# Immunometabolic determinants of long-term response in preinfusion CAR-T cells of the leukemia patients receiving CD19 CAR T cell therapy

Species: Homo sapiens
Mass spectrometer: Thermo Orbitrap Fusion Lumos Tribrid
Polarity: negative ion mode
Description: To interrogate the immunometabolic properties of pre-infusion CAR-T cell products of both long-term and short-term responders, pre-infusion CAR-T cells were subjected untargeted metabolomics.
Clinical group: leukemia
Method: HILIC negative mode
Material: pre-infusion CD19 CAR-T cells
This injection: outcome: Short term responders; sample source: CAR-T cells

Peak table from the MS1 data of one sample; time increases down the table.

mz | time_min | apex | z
315.254 | 1.02 | 8.9e4 | -
271.192 | 1.02 | 8.7e4 | -
143.035 | 1.02 | 8.6e4 | -
773.534 | 1.02 | 8.5e4 | -
299.186 | 1.02 | 8.3e4 | -
227.165 | 1.02 | 8.1e4 | -
215.165 | 1.02 | 8.0e4 | -
201.151 | 1.02 | 7.9e4 | -
241.181 | 1.02 | 7.9e4 | -
257.103 | 1.02 | 7.6e4 | -
227.092 | 1.02 | 7.5e4 | -
255.124 | 1.02 | 7.4e4 | -
215.129 | 1.02 | 7.2e4 | -
325.202 | 1.02 | 7.1e4 | -
239.093 | 1.02 | 7.0e4 | -
341.270 | 1.02 | 6.8e4 | -
283.155 | 1.02 | 6.7e4 | -
299.026 | 1.02 | 6.6e4 | -
155.874 | 1.02 | 6.5e4 | -
270.207 | 1.02 | 6.4e4 | -
255.160 | 1.02 | 6.3e4 | -
285.134 | 1.02 | 6.2e4 | -
215.959 | 1.02 | 6.1e4 | -
127.077 | 1.02 | 6.0e4 | -
150.002 | 1.02 | 5.7e4 | -
257.212 | 1.02 | 5.6e4 | -
209.155 | 1.02 | 5.5e4 | -
255.088 | 1.02 | 5.3e4 | -
473.363 | 1.02 | 5.2e4 | -
315.145 | 1.02 | 4.9e4 | -
197.082 | 1.02 | 4.9e4 | -
72.009 | 1.02 | 4.5e4 | -
165.056 | 1.02 | 4.3e4 | -
195.103 | 1.02 | 4.1e4 | -
179.071 | 1.02 | 3.5e4 | -
201.959 | 1.03 | 2.5e5 | -
234.976 | 1.03 | 2.0e5 | -
146.908 | 1.03 | 1.9e5 | -
265.075 | 1.03 | 1.8e5 | -
747.519 | 1.03 | 1.7e5 | -
267.090 | 1.03 | 1.6e5 | -
491.359 | 1.03 | 1.6e5 | -
202.049 | 1.03 | 1.6e5 | -
155.071 | 1.03 | 1.5e5 | -
273.134 | 1.03 | 1.4e5 | -
213.055 | 1.03 | 1.4e5 | -
269.131 | 1.03 | 1.3e5 | -
199.098 | 1.03 | 1.3e5 | -
99.045 | 1.03 | 1.3e5 | -
229.144 | 1.03 | 1.3e5 | -
173.118 | 1.03 | 1.2e5 | -
243.124 | 1.03 | 1.1e5 | -
113.061 | 1.03 | 1.1e5 | -
405.286 | 1.03 | 1.1e5 | -
185.082 | 1.03 | 1.1e5 | -
227.129 | 1.03 | 1.0e5 | -
214.145 | 1.03 | 1.0e5 | -
131.035 | 1.03 | 1.0e5 | -
291.989 | 1.03 | 1.0e5 | -
187.098 | 1.03 | 1.0e5 | -
148.907 | 1.03 | 9.9e4 | -
187.134 | 1.03 | 9.8e4 | -
183.103 | 1.03 | 9.7e4 | -
256.192 | 1.03 | 9.6e4 | -
259.119 | 1.03 | 7.4e4 | -
201.114 | 1.03 | 6.6e4 | -
111.045 | 1.03 | 6.3e4 | -
329.161 | 1.03 | 6.2e4 | -
213.114 | 1.03 | 6.1e4 | -
201.077 | 1.03 | 6.1e4 | -
149.061 | 1.03 | 6.1e4 | -
97.041 | 1.03 | 6.0e4 | -
213.077 | 1.03 | 5.8e4 | -
157.872 | 1.03 | 5.5e4 | -
255.135 | 1.03 | 5.0e4 | -
460.763 | 1.03 | 4.9e4 | -
123.009 | 1.03 | 4.5e4 | -
287.150 | 1.03 | 4.5e4 | -
153.056 | 1.03 | 4.4e4 | -
331.176 | 1.03 | 4.3e4 | -
202.074 | 1.03 | 3.6e4 | -
125.024 | 1.03 | 3.4e4 | -
790.561 | 1.04 | 2.5e5 | 1
722.514 | 1.04 | 2.1e5 | 1
748.527 | 1.04 | 1.5e5 | 1
746.513 | 1.04 | 9.8e4 | -
312.823 | 1.04 | 8.7e4 | -
742.540 | 1.04 | 8.4e4 | -
766.540 | 1.04 | 8.1e4 | -
145.087 | 1.04 | 7.6e4 | -
236.972 | 1.04 | 6.9e4 | -
744.555 | 1.04 | 5.9e4 | -
750.542 | 1.04 | 5.7e4 | -
159.103 | 1.04 | 5.6e4 | -
87.045 | 1.04 | 5.3e4 | -
139.040 | 1.04 | 4.5e4 | -
279.376 | 1.04 | 3.9e4 | -
341.966 | 1.05 | 3.1e5 | -
143.071 | 1.05 | 2.5e5 | -
101.934 | 1.05 | 2.4e5 | -
